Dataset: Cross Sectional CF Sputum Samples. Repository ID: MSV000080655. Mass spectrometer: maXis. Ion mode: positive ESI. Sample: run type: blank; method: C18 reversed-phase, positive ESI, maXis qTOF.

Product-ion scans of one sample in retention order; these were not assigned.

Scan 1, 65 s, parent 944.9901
| m/z | rel. int. |
|---|---|
| 940.412 | 999 |
| 767.858 | 964 |
| 611.258 | 945 |
| 944.982 | 945 |
| 153.051 | 910 |
| 690.939 | 874 |
| 441.070 | 838 |
| 669.897 | 838 |
| 594.812 | 785 |
| 606.054 | 749 |
| 858.534 | 749 |
| 456.690 | 696 |
| 624.863 | 696 |
| 544.748 | 678 |
| 749.961 | 678 |
| 823.046 | 624 |
| 706.641 | 607 |
| 407.957 | 588 |
| 763.946 | 588 |
| 681.026 | 571 |
| 797.920 | 553 |
| 401.263 | 500 |
| 765.782 | 500 |
| 765.881 | 464 |
| 678.885 | 410 |

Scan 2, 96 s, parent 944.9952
| m/z | rel. int. |
|---|---|
| 944.996 | 999 |
| 580.227 | 526 |
| 605.849 | 488 |
| 596.962 | 398 |
| 722.717 | 376 |
| 821.764 | 368 |
| 235.079 | 346 |
| 652.305 | 315 |
| 559.932 | 301 |
| 573.052 | 301 |
| 654.938 | 301 |
| 860.837 | 301 |
| 352.130 | 255 |
| 694.759 | 255 |
| 713.135 | 255 |
| 635.758 | 248 |
| 730.707 | 195 |
| 808.879 | 180 |
| 829.235 | 173 |

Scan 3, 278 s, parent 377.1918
| m/z | rel. int. |
|---|---|
| 209.107 | 999 |
| 135.066 | 364 |
| 287.020 | 165 |
| 245.093 | 148 |
| 336.097 | 145 |
| 186.902 | 143 |
| 238.887 | 143 |
| 149.051 | 139 |
| 259.001 | 139 |
| 341.032 | 134 |
| 361.204 | 134 |
| 187.092 | 132 |
| 148.979 | 130 |
| 210.112 | 127 |
| 195.789 | 125 |
| 136.070 | 112 |
| 265.964 | 112 |
| 342.141 | 110 |
| 174.157 | 101 |
| 233.963 | 101 |
| 306.943 | 98 |
| 211.110 | 96 |
| 241.051 | 96 |
| 355.196 | 96 |
| 227.095 | 89 |
| 343.116 | 87 |
| 185.077 | 85 |
| 262.168 | 85 |

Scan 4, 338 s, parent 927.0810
| m/z | rel. int. |
|---|---|
| 923.017 | 999 |
| 922.002 | 174 |
| 924.014 | 170 |
| 134.985 | 128 |
| 670.942 | 128 |
| 714.930 | 126 |
| 358.049 | 116 |
| 660.208 | 110 |
| 380.125 | 106 |
| 605.653 | 106 |
| 416.802 | 100 |
| 856.817 | 96 |
| 864.924 | 94 |
| 923.119 | 92 |
| 825.421 | 90 |
| 801.974 | 88 |
| 578.810 | 86 |
| 365.262 | 84 |
| 814.883 | 84 |
| 431.999 | 82 |
| 744.793 | 82 |
| 862.792 | 82 |
| 529.832 | 80 |
| 682.988 | 80 |
| 756.749 | 80 |
| 267.103 | 78 |
| 595.171 | 74 |
| 811.861 | 74 |

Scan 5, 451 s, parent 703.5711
| m/z | rel. int. |
|---|---|
| 184.061 | 999 |
| 138.039 | 248 |
| 108.989 | 145 |
| 185.058 | 136 |
| 388.246 | 128 |
| 86.077 | 126 |
| 123.026 | 126 |
| 270.974 | 126 |
| 337.279 | 120 |
| 314.967 | 116 |
| 311.259 | 114 |
| 654.384 | 114 |
| 413.174 | 109 |
| 173.832 | 107 |
| 339.288 | 107 |
| 396.927 | 107 |
| 420.895 | 107 |
| 529.962 | 107 |
| 148.073 | 105 |
| 560.507 | 105 |
| 285.299 | 103 |
| 305.013 | 103 |
| 351.985 | 103 |
| 452.914 | 103 |
| 389.896 | 101 |
| 499.277 | 101 |
| 218.100 | 99 |
| 400.997 | 93 |

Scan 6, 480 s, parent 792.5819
| m/z | rel. int. |
|---|---|
| 184.061 | 999 |
| 605.546 | 539 |
| 606.581 | 239 |
| 606.547 | 216 |
| 146.966 | 137 |
| 733.499 | 136 |
| 366.917 | 111 |
| 104.089 | 108 |
| 154.998 | 105 |
| 448.950 | 105 |
| 565.663 | 105 |
| 681.868 | 105 |
| 329.079 | 103 |
| 138.046 | 102 |
| 388.289 | 100 |
| 265.249 | 98 |
| 286.836 | 98 |
| 298.064 | 98 |
| 97.083 | 97 |
| 487.576 | 97 |
| 467.924 | 94 |
| 134.987 | 92 |
| 152.001 | 92 |
| 109.085 | 90 |
| 411.164 | 90 |
| 176.051 | 89 |
| 284.893 | 89 |
| 422.765 | 89 |

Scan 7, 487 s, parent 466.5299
| m/z | rel. int. |
|---|---|
| 466.532 | 999 |
| 234.894 | 135 |
| 282.048 | 130 |
| 226.030 | 121 |
| 159.129 | 119 |
| 162.044 | 119 |
| 299.053 | 119 |
| 436.195 | 119 |
| 150.053 | 115 |
| 231.013 | 112 |
| 416.332 | 112 |
| 302.761 | 110 |
| 286.005 | 108 |
| 136.089 | 95 |
| 283.034 | 95 |
| 184.875 | 90 |
| 371.252 | 88 |
| 264.912 | 86 |
| 301.051 | 86 |
| 134.987 | 84 |
| 270.098 | 82 |
| 158.005 | 79 |
| 226.889 | 79 |
| 267.965 | 77 |
| 242.889 | 73 |
| 134.005 | 71 |
| 212.969 | 66 |
| 341.297 | 62 |

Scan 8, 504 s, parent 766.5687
| m/z | rel. int. |
|---|---|
| 184.061 | 999 |
| 709.517 | 147 |
| 168.056 | 141 |
| 86.076 | 137 |
| 194.989 | 131 |
| 163.991 | 129 |
| 556.246 | 129 |
| 184.872 | 127 |
| 372.958 | 127 |
| 421.258 | 127 |
| 106.925 | 121 |
| 146.969 | 121 |
| 357.143 | 121 |
| 185.061 | 117 |
| 137.120 | 115 |
| 563.557 | 115 |
| 126.853 | 113 |
| 165.001 | 111 |
| 631.140 | 109 |
| 124.981 | 107 |
| 721.317 | 107 |
| 338.269 | 105 |
| 378.043 | 105 |
| 312.035 | 103 |
| 706.469 | 103 |
| 707.529 | 103 |
| 766.559 | 103 |
| 322.034 | 101 |

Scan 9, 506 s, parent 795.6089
| m/z | rel. int. |
|---|---|
| 184.063 | 999 |
| 606.549 | 154 |
| 339.281 | 143 |
| 138.051 | 123 |
| 357.124 | 123 |
| 83.067 | 122 |
| 88.017 | 122 |
| 229.110 | 122 |
| 728.516 | 122 |
| 793.595 | 120 |
| 124.986 | 116 |
| 735.530 | 116 |
| 554.789 | 113 |
| 146.968 | 109 |
| 291.215 | 107 |
| 371.152 | 107 |
| 158.949 | 104 |
| 589.583 | 102 |
| 590.645 | 100 |
| 183.113 | 98 |
| 185.061 | 98 |
| 293.970 | 98 |
| 761.498 | 98 |
| 349.840 | 97 |
| 734.516 | 93 |
| 737.553 | 93 |
| 659.555 | 91 |
| 742.446 | 91 |

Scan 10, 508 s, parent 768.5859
| m/z | rel. int. |
|---|---|
| 184.062 | 999 |
| 186.063 | 144 |
| 146.964 | 140 |
| 708.517 | 101 |
| 127.138 | 90 |
| 124.990 | 87 |
| 184.097 | 87 |
| 359.035 | 85 |
| 766.498 | 84 |
| 623.508 | 81 |
| 508.711 | 79 |
| 604.109 | 79 |
| 265.245 | 76 |
| 140.060 | 75 |
| 489.267 | 73 |
| 121.858 | 72 |
| 367.889 | 72 |
| 669.430 | 72 |
| 563.136 | 71 |
| 485.278 | 70 |
| 727.481 | 68 |
| 747.433 | 68 |
| 196.856 | 66 |
| 204.081 | 65 |
| 162.001 | 62 |
| 275.087 | 61 |
| 511.832 | 61 |
| 264.268 | 60 |

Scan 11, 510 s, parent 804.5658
| m/z | rel. int. |
|---|---|
| 184.061 | 999 |
| 605.542 | 228 |
| 146.968 | 201 |
| 185.068 | 146 |
| 104.107 | 138 |
| 339.173 | 132 |
| 164.975 | 127 |
| 140.053 | 125 |
| 545.468 | 125 |
| 150.124 | 121 |
| 524.471 | 119 |
| 569.864 | 119 |
| 609.216 | 119 |
| 104.091 | 117 |
| 109.846 | 117 |
| 163.991 | 117 |
| 804.559 | 117 |
| 410.849 | 115 |
| 479.323 | 115 |
| 481.864 | 111 |
| 664.477 | 111 |
| 795.878 | 111 |
| 121.089 | 109 |
| 140.890 | 109 |
| 342.046 | 109 |
| 593.078 | 109 |
| 354.896 | 107 |
| 455.248 | 107 |

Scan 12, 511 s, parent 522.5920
| m/z | rel. int. |
|---|---|
| 522.594 | 999 |
| 148.022 | 189 |
| 390.100 | 189 |
| 348.362 | 179 |
| 85.080 | 160 |
| 381.324 | 158 |
| 109.087 | 153 |
| 154.996 | 151 |
| 137.123 | 139 |
| 224.011 | 136 |
| 519.271 | 131 |
| 519.579 | 131 |
| 139.048 | 129 |
| 466.523 | 129 |
| 128.935 | 127 |
| 444.538 | 127 |
| 134.986 | 120 |
| 151.031 | 117 |
| 519.239 | 117 |
| 270.309 | 115 |
| 256.047 | 108 |
| 400.977 | 98 |
| 195.114 | 91 |
| 304.968 | 91 |
| 520.264 | 91 |
| 309.270 | 84 |
| 318.175 | 81 |
| 389.033 | 81 |

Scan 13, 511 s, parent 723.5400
| m/z | rel. int. |
|---|---|
| 184.061 | 999 |
| 664.457 | 258 |
| 723.541 | 234 |
| 720.572 | 192 |
| 451.155 | 180 |
| 540.473 | 170 |
| 541.475 | 160 |
| 109.086 | 152 |
| 163.043 | 146 |
| 500.219 | 144 |
| 545.444 | 142 |
| 444.966 | 140 |
| 542.494 | 140 |
| 312.035 | 136 |
| 185.067 | 130 |
| 203.171 | 128 |
| 286.849 | 128 |
| 548.844 | 128 |
| 666.477 | 124 |
| 315.105 | 122 |
| 424.782 | 122 |
| 204.172 | 118 |
| 257.267 | 118 |
| 405.880 | 118 |
| 465.081 | 118 |
| 542.797 | 118 |
| 544.494 | 118 |
| 668.469 | 118 |

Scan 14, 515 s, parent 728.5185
| m/z | rel. int. |
|---|---|
| 184.063 | 999 |
| 146.968 | 625 |
| 669.440 | 521 |
| 728.519 | 366 |
| 339.282 | 338 |
| 523.466 | 295 |
| 340.290 | 287 |
| 666.477 | 267 |
| 545.451 | 241 |
| 307.294 | 215 |
| 544.487 | 197 |
| 542.487 | 191 |
| 546.447 | 177 |
| 126.898 | 159 |
| 337.284 | 143 |
| 128.938 | 141 |
| 158.954 | 139 |
| 498.451 | 137 |
| 670.356 | 131 |
| 162.044 | 129 |
| 670.443 | 129 |
| 289.146 | 127 |
| 546.495 | 127 |
| 492.738 | 123 |
| 86.076 | 121 |
| 137.123 | 121 |
| 160.023 | 121 |
| 331.047 | 121 |

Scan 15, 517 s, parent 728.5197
| m/z | rel. int. |
|---|---|
| 184.062 | 999 |
| 146.968 | 438 |
| 669.451 | 277 |
| 667.472 | 261 |
| 545.454 | 241 |
| 728.517 | 226 |
| 339.280 | 221 |
| 523.471 | 206 |
| 542.483 | 193 |
| 337.273 | 164 |
| 146.995 | 132 |
| 222.149 | 121 |
| 671.458 | 121 |
| 109.869 | 114 |
| 136.056 | 114 |
| 203.162 | 112 |
| 585.511 | 112 |
| 670.449 | 112 |
| 157.151 | 111 |
| 372.344 | 111 |
| 176.056 | 109 |
| 589.559 | 106 |
| 392.282 | 102 |
| 587.528 | 101 |
| 86.078 | 99 |
| 547.545 | 99 |
| 510.133 | 96 |
| 194.185 | 94 |

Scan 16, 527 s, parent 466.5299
| m/z | rel. int. |
|---|---|
| 466.531 | 999 |
| 242.274 | 309 |
| 270.306 | 148 |
| 216.907 | 133 |
| 79.038 | 125 |
| 89.040 | 117 |
| 176.009 | 117 |
| 307.999 | 117 |
| 188.023 | 110 |
| 217.068 | 108 |
| 346.890 | 104 |
| 416.246 | 98 |
| 275.136 | 96 |
| 420.858 | 96 |
| 123.064 | 94 |
| 294.161 | 88 |
| 307.222 | 88 |
| 363.926 | 86 |
| 214.239 | 85 |
| 365.160 | 83 |
| 184.059 | 81 |
| 343.212 | 79 |
| 399.211 | 58 |
| 134.987 | 56 |
| 386.157 | 48 |

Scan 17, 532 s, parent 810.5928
| m/z | rel. int. |
|---|---|
| 184.062 | 999 |
| 207.987 | 232 |
| 752.525 | 143 |
| 754.552 | 136 |
| 754.535 | 124 |
| 810.588 | 105 |
| 233.021 | 100 |
| 695.451 | 100 |
| 265.265 | 94 |
| 183.857 | 91 |
| 290.927 | 91 |
| 111.104 | 90 |
| 179.068 | 90 |
| 236.123 | 89 |
| 395.127 | 87 |
| 493.807 | 86 |
| 145.177 | 84 |
| 146.980 | 84 |
| 86.077 | 82 |
| 239.231 | 82 |
| 192.099 | 81 |
| 736.522 | 80 |
| 323.037 | 79 |
| 798.786 | 76 |
| 370.314 | 75 |
| 528.266 | 75 |
| 667.580 | 75 |
| 605.548 | 74 |

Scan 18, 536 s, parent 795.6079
| m/z | rel. int. |
|---|---|
| 184.061 | 999 |
| 735.533 | 130 |
| 607.549 | 126 |
| 146.967 | 125 |
| 185.065 | 113 |
| 728.516 | 89 |
| 795.603 | 87 |
| 792.579 | 84 |
| 605.564 | 81 |
| 606.551 | 81 |
| 175.021 | 79 |
| 608.569 | 78 |
| 186.066 | 75 |
| 146.986 | 73 |
| 507.300 | 73 |
| 172.004 | 68 |
| 405.292 | 67 |
| 149.185 | 66 |
| 460.710 | 64 |
| 212.998 | 63 |
| 86.082 | 60 |
| 368.263 | 58 |
| 588.517 | 58 |
| 271.967 | 57 |
| 734.528 | 55 |
| 146.882 | 52 |
| 194.993 | 52 |
| 791.588 | 52 |

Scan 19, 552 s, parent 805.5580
| m/z | rel. int. |
|---|---|
| 184.063 | 999 |
| 622.492 | 308 |
| 146.967 | 160 |
| 746.478 | 160 |
| 754.524 | 155 |
| 337.100 | 136 |
| 588.696 | 125 |
| 323.953 | 121 |
| 314.770 | 117 |
| 361.939 | 117 |
| 625.854 | 117 |
| 467.796 | 115 |
| 478.328 | 115 |
| 434.010 | 110 |
| 789.080 | 106 |
| 266.276 | 104 |
| 562.736 | 104 |
| 673.800 | 104 |
| 184.100 | 102 |
| 247.199 | 100 |
| 737.484 | 100 |
| 354.672 | 98 |
| 182.856 | 96 |
| 418.712 | 96 |
| 466.541 | 96 |
| 748.492 | 96 |
| 368.389 | 94 |
| 471.026 | 94 |

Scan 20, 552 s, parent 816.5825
| m/z | rel. int. |
|---|---|
| 184.063 | 999 |
| 629.546 | 189 |
| 185.064 | 153 |
| 207.988 | 114 |
| 550.295 | 99 |
| 204.085 | 98 |
| 162.034 | 90 |
| 135.119 | 86 |
| 633.588 | 83 |
| 146.967 | 81 |
| 258.023 | 81 |
| 303.997 | 80 |
| 124.986 | 77 |
| 339.276 | 77 |
| 790.566 | 77 |
| 104.089 | 75 |
| 475.216 | 73 |
| 755.541 | 73 |
| 814.561 | 73 |
| 264.039 | 72 |
| 283.830 | 72 |
| 258.941 | 71 |
| 571.465 | 71 |
| 560.329 | 69 |
| 473.064 | 68 |
| 696.439 | 68 |
| 419.262 | 67 |
| 749.740 | 66 |

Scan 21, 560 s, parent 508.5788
| m/z | rel. int. |
|---|---|
| 508.583 | 999 |
| 176.063 | 193 |
| 372.153 | 165 |
| 224.005 | 152 |
| 203.874 | 140 |
| 176.915 | 135 |
| 202.888 | 133 |
| 331.036 | 129 |
| 243.841 | 126 |
| 299.955 | 122 |
| 121.021 | 117 |
| 184.156 | 117 |
| 389.171 | 115 |
| 184.877 | 113 |
| 390.906 | 113 |
| 311.291 | 108 |
| 499.957 | 108 |
| 133.068 | 106 |
| 196.845 | 106 |
| 239.056 | 103 |
| 496.536 | 103 |
| 191.862 | 101 |
| 374.219 | 101 |
| 253.262 | 99 |
| 475.311 | 99 |
| 393.225 | 96 |
| 337.093 | 94 |
| 185.085 | 92 |

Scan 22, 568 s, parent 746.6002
| m/z | rel. int. |
|---|---|
| 184.062 | 999 |
| 746.601 | 158 |
| 185.066 | 103 |
| 603.533 | 62 |
| 178.112 | 53 |
| 361.306 | 46 |
| 97.085 | 43 |
| 601.522 | 43 |
| 104.097 | 40 |
| 183.878 | 40 |
| 605.551 | 40 |
| 744.588 | 40 |
| 408.238 | 39 |
| 705.468 | 39 |
| 364.245 | 36 |
| 163.999 | 36 |
| 294.898 | 35 |
| 339.283 | 35 |
| 360.140 | 33 |
| 427.856 | 33 |
| 120.962 | 33 |
| 180.073 | 33 |
| 538.937 | 33 |
| 176.046 | 32 |
| 197.079 | 32 |
| 83.065 | 32 |
| 338.269 | 31 |
| 390.267 | 31 |

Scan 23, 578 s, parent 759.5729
| m/z | rel. int. |
|---|---|
| 184.062 | 999 |
| 124.984 | 114 |
| 185.062 | 87 |
| 697.471 | 59 |
| 551.498 | 54 |
| 755.537 | 48 |
| 166.049 | 42 |
| 756.537 | 42 |
| 46.963 | 41 |
| 117.082 | 41 |
| 480.905 | 41 |
| 265.268 | 40 |
| 564.524 | 40 |
| 86.076 | 39 |
| 237.224 | 39 |
| 520.516 | 38 |
| 304.791 | 37 |
| 340.294 | 37 |
| 592.503 | 37 |
| 759.571 | 35 |
| 144.070 | 34 |
| 697.516 | 34 |
| 109.083 | 34 |
| 149.132 | 34 |
| 183.969 | 34 |
| 283.817 | 34 |
| 223.197 | 33 |
| 120.975 | 32 |

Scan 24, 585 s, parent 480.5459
| m/z | rel. int. |
|---|---|
| 480.547 | 999 |
| 337.098 | 86 |
| 150.997 | 50 |
| 283.164 | 50 |
| 400.857 | 49 |
| 256.292 | 46 |
| 90.957 | 44 |
| 217.918 | 44 |
| 414.856 | 43 |
| 384.054 | 41 |
| 186.886 | 41 |
| 147.094 | 40 |
| 85.078 | 39 |
| 213.210 | 39 |
| 240.259 | 38 |
| 473.916 | 36 |
| 241.218 | 35 |
| 298.335 | 35 |
| 367.313 | 35 |
| 162.983 | 35 |
| 413.198 | 35 |
| 478.297 | 34 |
| 228.256 | 33 |
| 465.381 | 33 |
| 185.876 | 33 |
| 133.072 | 32 |
| 270.303 | 32 |
| 303.920 | 32 |

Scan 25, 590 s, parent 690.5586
| m/z | rel. int. |
|---|---|
| 184.063 | 999 |
| 86.082 | 173 |
| 177.055 | 119 |
| 431.697 | 119 |
| 164.909 | 116 |
| 552.535 | 116 |
| 132.969 | 112 |
| 516.131 | 109 |
| 125.070 | 105 |
| 310.957 | 104 |
| 573.466 | 104 |
| 494.893 | 99 |
| 162.052 | 97 |
| 176.053 | 97 |
| 196.850 | 97 |
| 431.111 | 97 |
| 167.032 | 93 |
| 501.384 | 93 |
| 549.403 | 93 |
| 226.769 | 92 |
| 279.187 | 90 |
| 460.987 | 88 |
| 175.024 | 87 |
| 384.350 | 85 |
| 216.911 | 83 |
| 360.849 | 83 |
| 175.121 | 82 |
| 364.985 | 82 |

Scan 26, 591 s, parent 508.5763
| m/z | rel. int. |
|---|---|
| 508.578 | 999 |
| 361.227 | 98 |
| 371.179 | 91 |
| 242.834 | 85 |
| 307.208 | 82 |
| 160.036 | 78 |
| 195.092 | 78 |
| 167.035 | 76 |
| 184.884 | 76 |
| 284.812 | 76 |
| 313.163 | 74 |
| 479.036 | 71 |
| 305.065 | 69 |
| 436.519 | 68 |
| 185.880 | 66 |
| 172.010 | 63 |
| 245.087 | 63 |
| 256.222 | 63 |
| 244.835 | 62 |
| 176.051 | 59 |
| 271.190 | 59 |
| 433.194 | 59 |
| 222.073 | 58 |
| 300.316 | 58 |
| 322.962 | 58 |
| 454.197 | 56 |
| 217.076 | 55 |
| 500.366 | 52 |

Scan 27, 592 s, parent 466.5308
| m/z | rel. int. |
|---|---|
| 466.532 | 999 |
| 184.879 | 171 |
| 158.954 | 160 |
| 242.279 | 155 |
| 185.876 | 153 |
| 258.132 | 153 |
| 316.140 | 146 |
| 208.103 | 142 |
| 464.349 | 129 |
| 294.131 | 120 |
| 214.216 | 115 |
| 176.051 | 113 |
| 179.130 | 111 |
| 125.053 | 109 |
| 89.042 | 104 |
| 347.098 | 102 |
| 464.298 | 102 |
| 228.086 | 98 |
| 451.934 | 95 |
| 205.071 | 91 |
| 216.916 | 89 |
| 210.981 | 84 |
| 231.056 | 84 |
| 411.160 | 84 |
| 369.225 | 80 |
| 417.282 | 80 |
| 190.894 | 78 |
| 235.123 | 67 |

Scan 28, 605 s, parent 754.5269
| m/z | rel. int. |
|---|---|
| 184.063 | 999 |
| 146.969 | 225 |
| 365.300 | 121 |
| 696.462 | 115 |
| 613.559 | 112 |
| 572.452 | 97 |
| 216.909 | 95 |
| 387.286 | 94 |
| 203.128 | 78 |
| 326.861 | 74 |
| 87.076 | 72 |
| 239.225 | 72 |
| 295.068 | 72 |
| 591.346 | 72 |
| 627.899 | 72 |
| 402.941 | 71 |
| 501.852 | 69 |
| 204.954 | 68 |
| 117.069 | 66 |
| 307.302 | 65 |
| 361.260 | 65 |
| 459.358 | 65 |
| 545.060 | 65 |
| 207.979 | 64 |
| 456.835 | 64 |
| 134.005 | 63 |
| 185.077 | 63 |
| 708.476 | 63 |

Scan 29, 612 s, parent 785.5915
| m/z | rel. int. |
|---|---|
| 184.063 | 999 |
| 216.910 | 222 |
| 226.945 | 213 |
| 388.736 | 119 |
| 315.967 | 115 |
| 146.972 | 112 |
| 168.807 | 112 |
| 404.728 | 112 |
| 555.699 | 112 |
| 90.964 | 110 |
| 113.115 | 108 |
| 234.011 | 108 |
| 598.496 | 107 |
| 643.624 | 107 |
| 452.932 | 105 |
| 95.066 | 103 |
| 186.063 | 102 |
| 121.072 | 100 |
| 643.503 | 100 |
| 722.480 | 100 |
| 254.808 | 97 |
| 311.004 | 97 |
| 124.984 | 95 |
| 287.001 | 95 |
| 203.117 | 93 |
| 375.967 | 93 |
| 465.232 | 93 |
| 500.852 | 93 |

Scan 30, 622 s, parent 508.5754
| m/z | rel. int. |
|---|---|
| 508.577 | 999 |
| 256.257 | 303 |
| 134.990 | 238 |
| 242.844 | 207 |
| 216.914 | 183 |
| 166.014 | 176 |
| 284.292 | 156 |
| 76.099 | 154 |
| 107.948 | 154 |
| 250.954 | 154 |
| 465.314 | 154 |
| 263.161 | 149 |
| 249.857 | 147 |
| 94.955 | 137 |
| 177.058 | 135 |
| 192.113 | 135 |
| 243.835 | 135 |
| 336.937 | 135 |
| 233.030 | 132 |
| 382.055 | 130 |
| 403.190 | 130 |
| 449.207 | 125 |
| 176.059 | 123 |
| 443.320 | 123 |
| 242.280 | 120 |
| 140.890 | 118 |
| 80.928 | 113 |
| 161.051 | 113 |

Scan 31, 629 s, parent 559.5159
| m/z | rel. int. |
|---|---|
| 559.512 | 999 |
| 184.879 | 101 |
| 184.907 | 90 |
| 132.971 | 79 |
| 118.067 | 78 |
| 437.225 | 77 |
| 301.289 | 74 |
| 393.300 | 74 |
| 525.398 | 74 |
| 134.988 | 72 |
| 557.992 | 72 |
| 281.314 | 71 |
| 505.230 | 71 |
| 242.838 | 68 |
| 299.303 | 64 |
| 196.037 | 63 |
| 176.059 | 61 |
| 218.914 | 61 |
| 247.968 | 55 |
| 158.950 | 54 |
| 370.980 | 54 |
| 162.987 | 53 |
| 310.303 | 53 |
| 160.026 | 52 |
| 229.023 | 52 |
| 315.981 | 52 |
| 233.066 | 51 |
| 367.897 | 51 |

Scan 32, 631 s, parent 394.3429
| m/z | rel. int. |
|---|---|
| 394.341 | 999 |
| 134.081 | 464 |
| 200.086 | 85 |
| 242.087 | 84 |
| 336.131 | 82 |
| 315.049 | 75 |
| 322.244 | 72 |
| 90.962 | 70 |
| 282.211 | 70 |
| 160.021 | 69 |
| 323.256 | 69 |
| 107.954 | 68 |
| 133.068 | 68 |
| 135.084 | 68 |
| 226.952 | 68 |
| 228.936 | 67 |
| 140.886 | 65 |
| 220.107 | 65 |
| 354.964 | 65 |
| 106.046 | 62 |
| 241.126 | 62 |
| 336.178 | 62 |
| 358.253 | 62 |
| 127.109 | 58 |
| 259.085 | 55 |
| 254.139 | 53 |
| 355.148 | 50 |
| 134.987 | 48 |

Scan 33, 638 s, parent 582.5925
| m/z | rel. int. |
|---|---|
| 282.272 | 999 |
| 299.300 | 485 |
| 327.343 | 257 |
| 330.895 | 179 |
| 103.996 | 173 |
| 248.880 | 164 |
| 281.282 | 148 |
| 132.971 | 142 |
| 183.162 | 140 |
| 429.067 | 137 |
| 531.171 | 137 |
| 268.988 | 135 |
| 242.078 | 131 |
| 204.895 | 129 |
| 273.257 | 129 |
| 296.991 | 129 |
| 346.073 | 129 |
| 200.930 | 126 |
| 284.280 | 126 |
| 283.273 | 124 |
| 411.261 | 124 |
| 401.220 | 122 |
| 168.165 | 120 |
| 206.887 | 120 |
| 538.548 | 120 |
| 371.168 | 115 |
| 232.973 | 113 |
| 494.563 | 113 |

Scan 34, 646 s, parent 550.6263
| m/z | rel. int. |
|---|---|
| 550.624 | 999 |
| 50.033 | 171 |
| 426.283 | 166 |
| 90.957 | 160 |
| 506.584 | 155 |
| 176.060 | 150 |
| 184.110 | 150 |
| 231.064 | 150 |
| 236.080 | 148 |
| 80.928 | 146 |
| 209.024 | 141 |
| 284.279 | 141 |
| 285.715 | 139 |
| 534.640 | 139 |
| 174.034 | 137 |
| 290.978 | 137 |
| 316.779 | 137 |
| 492.226 | 137 |
| 82.924 | 130 |
| 298.356 | 130 |
| 267.994 | 125 |
| 346.024 | 125 |
| 373.838 | 125 |
| 254.267 | 123 |
| 310.824 | 123 |
| 113.117 | 121 |
| 216.911 | 121 |
| 217.080 | 121 |

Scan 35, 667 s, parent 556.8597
| m/z | rel. int. |
|---|---|
| 226.940 | 999 |
| 158.953 | 916 |
| 102.048 | 708 |
| 85.080 | 608 |
| 193.065 | 608 |
| 280.291 | 599 |
| 101.047 | 558 |
| 350.998 | 549 |
| 202.973 | 533 |
| 290.931 | 533 |
| 362.926 | 524 |
| 227.042 | 516 |
| 547.435 | 516 |
| 555.347 | 516 |
| 301.955 | 500 |
| 328.740 | 491 |
| 381.220 | 491 |
| 122.005 | 483 |
| 442.805 | 475 |
| 88.019 | 466 |
| 146.998 | 466 |
| 216.913 | 466 |
| 554.588 | 466 |
| 279.177 | 458 |
| 162.034 | 450 |
| 343.139 | 450 |
| 520.532 | 450 |
| 209.842 | 441 |

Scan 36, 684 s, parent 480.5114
| m/z | rel. int. |
|---|---|
| 480.512 | 999 |
| 216.914 | 334 |
| 226.943 | 188 |
| 176.051 | 186 |
| 90.958 | 184 |
| 337.097 | 184 |
| 373.255 | 144 |
| 147.002 | 133 |
| 158.952 | 133 |
| 264.942 | 133 |
| 408.947 | 133 |
| 256.257 | 127 |
| 175.022 | 125 |
| 190.006 | 121 |
| 198.856 | 119 |
| 226.198 | 119 |
| 182.142 | 117 |
| 379.673 | 117 |
| 283.101 | 115 |
| 170.958 | 113 |
| 311.289 | 113 |
| 217.033 | 111 |
| 266.270 | 111 |
| 218.956 | 109 |
| 219.021 | 107 |
| 226.240 | 107 |
| 200.187 | 105 |
| 425.308 | 105 |

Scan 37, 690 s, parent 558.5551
| m/z | rel. int. |
|---|---|
| 558.556 | 999 |
| 226.946 | 392 |
| 158.954 | 251 |
| 284.816 | 206 |
| 388.034 | 195 |
| 230.986 | 192 |
| 278.178 | 189 |
| 218.908 | 183 |
| 298.026 | 178 |
| 162.039 | 169 |
| 236.891 | 169 |
| 358.893 | 169 |
| 119.982 | 166 |
| 295.884 | 166 |
| 198.861 | 164 |
| 216.915 | 164 |
| 452.525 | 164 |
| 133.079 | 161 |
| 232.884 | 161 |
| 299.969 | 161 |
| 325.275 | 161 |
| 82.922 | 158 |
| 173.834 | 158 |
| 206.883 | 158 |
| 188.897 | 155 |
| 200.941 | 152 |
| 190.008 | 150 |
| 191.040 | 144 |

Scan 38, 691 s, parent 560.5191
| m/z | rel. int. |
|---|---|
| 558.553 | 999 |
| 560.527 | 309 |
| 226.943 | 214 |
| 162.039 | 174 |
| 256.813 | 165 |
| 326.890 | 156 |
| 386.251 | 151 |
| 162.986 | 149 |
| 227.935 | 149 |
| 289.982 | 146 |
| 324.902 | 146 |
| 247.968 | 144 |
| 235.013 | 142 |
| 354.904 | 137 |
| 151.000 | 135 |
| 239.185 | 135 |
| 258.001 | 125 |
| 337.100 | 125 |
| 299.996 | 123 |
| 323.039 | 121 |
| 134.003 | 118 |
| 233.033 | 118 |
| 252.863 | 118 |
| 311.883 | 116 |
| 446.998 | 116 |
| 196.866 | 114 |
| 315.235 | 114 |
| 327.329 | 114 |

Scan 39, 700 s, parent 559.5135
| m/z | rel. int. |
|---|---|
| 559.511 | 999 |
| 216.908 | 217 |
| 87.038 | 201 |
| 231.083 | 175 |
| 299.198 | 165 |
| 90.958 | 148 |
| 134.985 | 148 |
| 162.984 | 141 |
| 346.010 | 141 |
| 158.168 | 139 |
| 190.010 | 134 |
| 200.857 | 134 |
| 103.996 | 129 |
| 295.894 | 129 |
| 463.081 | 127 |
| 215.118 | 124 |
| 218.943 | 122 |
| 152.106 | 117 |
| 297.862 | 117 |
| 311.894 | 117 |
| 80.930 | 115 |
| 176.056 | 115 |
| 186.983 | 112 |
| 161.008 | 110 |
| 284.812 | 110 |
| 267.858 | 108 |
| 328.034 | 105 |
| 184.882 | 103 |

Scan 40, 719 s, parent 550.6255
| m/z | rel. int. |
|---|---|
| 550.622 | 999 |
| 216.911 | 213 |
| 190.009 | 145 |
| 162.986 | 139 |
| 163.984 | 139 |
| 493.405 | 135 |
| 200.854 | 133 |
| 327.203 | 131 |
| 508.536 | 127 |
| 90.964 | 123 |
| 163.038 | 123 |
| 218.935 | 121 |
| 226.935 | 121 |
| 287.975 | 119 |
| 534.558 | 117 |
| 222.132 | 113 |
| 319.070 | 113 |
| 548.572 | 113 |
| 304.930 | 111 |
| 305.045 | 111 |
| 495.555 | 111 |
| 321.913 | 107 |
| 233.018 | 104 |
| 107.948 | 100 |
| 152.865 | 98 |
| 465.511 | 98 |
| 512.994 | 98 |
| 548.606 | 98 |

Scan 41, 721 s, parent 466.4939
| m/z | rel. int. |
|---|---|
| 466.499 | 999 |
| 87.960 | 333 |
| 132.974 | 240 |
| 206.880 | 225 |
| 147.986 | 165 |
| 85.080 | 160 |
| 134.992 | 158 |
| 99.907 | 156 |
| 103.990 | 151 |
| 163.099 | 151 |
| 177.097 | 144 |
| 220.140 | 141 |
| 218.911 | 139 |
| 285.830 | 139 |
| 134.002 | 129 |
| 242.240 | 127 |
| 128.935 | 125 |
| 231.080 | 125 |
| 375.208 | 125 |
| 437.130 | 122 |
| 198.848 | 120 |
| 275.952 | 117 |
| 298.020 | 117 |
| 162.042 | 115 |
| 260.196 | 115 |
| 316.150 | 115 |
| 80.928 | 113 |
| 180.978 | 113 |

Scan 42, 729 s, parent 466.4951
| m/z | rel. int. |
|---|---|
| 466.497 | 999 |
| 134.992 | 191 |
| 176.050 | 189 |
| 158.023 | 170 |
| 333.276 | 149 |
| 312.330 | 142 |
| 184.881 | 138 |
| 436.448 | 138 |
| 233.018 | 136 |
| 116.092 | 125 |
| 243.835 | 125 |
| 130.103 | 121 |
| 243.248 | 121 |
| 93.987 | 117 |
| 134.006 | 117 |
| 117.922 | 115 |
| 160.026 | 115 |
| 234.008 | 113 |
| 256.256 | 113 |
| 337.102 | 113 |
| 464.413 | 113 |
| 214.206 | 108 |
| 259.972 | 108 |
| 463.356 | 106 |
| 228.216 | 104 |
| 233.100 | 104 |
| 297.046 | 102 |
| 98.077 | 100 |

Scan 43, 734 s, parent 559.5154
| m/z | rel. int. |
|---|---|
| 559.513 | 999 |
| 158.950 | 252 |
| 216.912 | 231 |
| 226.943 | 231 |
| 147.005 | 176 |
| 300.802 | 176 |
| 163.042 | 171 |
| 162.989 | 157 |
| 301.229 | 157 |
| 320.861 | 157 |
| 107.950 | 155 |
| 218.907 | 155 |
| 159.960 | 147 |
| 198.852 | 147 |
| 130.938 | 145 |
| 359.868 | 145 |
| 422.012 | 145 |
| 229.080 | 140 |
| 135.003 | 133 |
| 183.883 | 133 |
| 80.930 | 131 |
| 198.915 | 131 |
| 395.114 | 131 |
| 254.883 | 126 |
| 242.275 | 121 |
| 82.929 | 119 |
| 489.292 | 119 |
| 232.962 | 117 |

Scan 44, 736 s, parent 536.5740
| m/z | rel. int. |
|---|---|
| 536.572 | 999 |
| 282.271 | 532 |
| 216.915 | 235 |
| 299.305 | 182 |
| 284.287 | 177 |
| 226.946 | 143 |
| 492.553 | 136 |
| 534.512 | 135 |
| 460.271 | 130 |
| 199.979 | 118 |
| 216.863 | 118 |
| 88.058 | 108 |
| 378.229 | 106 |
| 398.204 | 106 |
| 158.005 | 103 |
| 509.560 | 103 |
| 162.036 | 101 |
| 282.309 | 101 |
| 162.990 | 99 |
| 281.280 | 98 |
| 147.993 | 96 |
| 281.314 | 96 |
| 146.957 | 94 |
| 212.027 | 92 |
| 392.244 | 91 |
| 89.044 | 89 |
| 270.314 | 89 |
| 311.284 | 86 |

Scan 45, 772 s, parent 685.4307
| m/z | rel. int. |
|---|---|
| 685.433 | 999 |
| 216.910 | 665 |
| 394.246 | 182 |
| 343.220 | 166 |
| 200.105 | 157 |
| 389.167 | 147 |
| 234.878 | 145 |
| 218.903 | 143 |
| 298.926 | 143 |
| 303.951 | 143 |
| 245.218 | 140 |
| 301.044 | 140 |
| 332.833 | 140 |
| 333.130 | 138 |
| 296.871 | 136 |
| 529.980 | 136 |
| 276.001 | 131 |
| 352.060 | 131 |
| 213.210 | 129 |
| 99.062 | 127 |
| 132.969 | 127 |
| 217.921 | 127 |
| 475.319 | 127 |
| 379.231 | 124 |
| 426.920 | 124 |
| 468.870 | 124 |
| 175.019 | 122 |
| 230.974 | 120 |

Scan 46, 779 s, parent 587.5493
| m/z | rel. int. |
|---|---|
| 587.545 | 999 |
| 226.943 | 374 |
| 90.958 | 335 |
| 216.912 | 270 |
| 158.949 | 266 |
| 343.216 | 187 |
| 184.883 | 168 |
| 167.006 | 161 |
| 225.015 | 155 |
| 269.983 | 139 |
| 267.236 | 137 |
| 140.956 | 133 |
| 496.327 | 128 |
| 309.228 | 126 |
| 175.018 | 120 |
| 379.145 | 120 |
| 449.139 | 120 |
| 527.379 | 118 |
| 245.950 | 115 |
| 259.026 | 115 |
| 333.155 | 115 |
| 317.200 | 109 |
| 318.075 | 109 |
| 217.923 | 107 |
| 323.158 | 104 |
| 157.102 | 102 |
| 316.868 | 102 |
| 313.012 | 100 |

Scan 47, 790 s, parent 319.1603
| m/z | rel. int. |
|---|---|
| 319.161 | 999 |
| 213.105 | 471 |
| 237.104 | 357 |
| 278.133 | 281 |
| 214.116 | 185 |
| 184.879 | 174 |
| 238.100 | 141 |
| 263.105 | 123 |
| 215.103 | 114 |
| 109.045 | 112 |
| 239.096 | 107 |
| 212.101 | 102 |
| 113.043 | 100 |
| 152.077 | 97 |
| 220.113 | 97 |
| 317.141 | 92 |
| 200.111 | 87 |
| 211.088 | 85 |
| 260.093 | 83 |
| 107.047 | 80 |
| 262.101 | 77 |
| 220.077 | 75 |
| 302.138 | 75 |
| 256.209 | 73 |
| 182.079 | 71 |
| 202.203 | 70 |
| 236.093 | 68 |
| 314.914 | 68 |
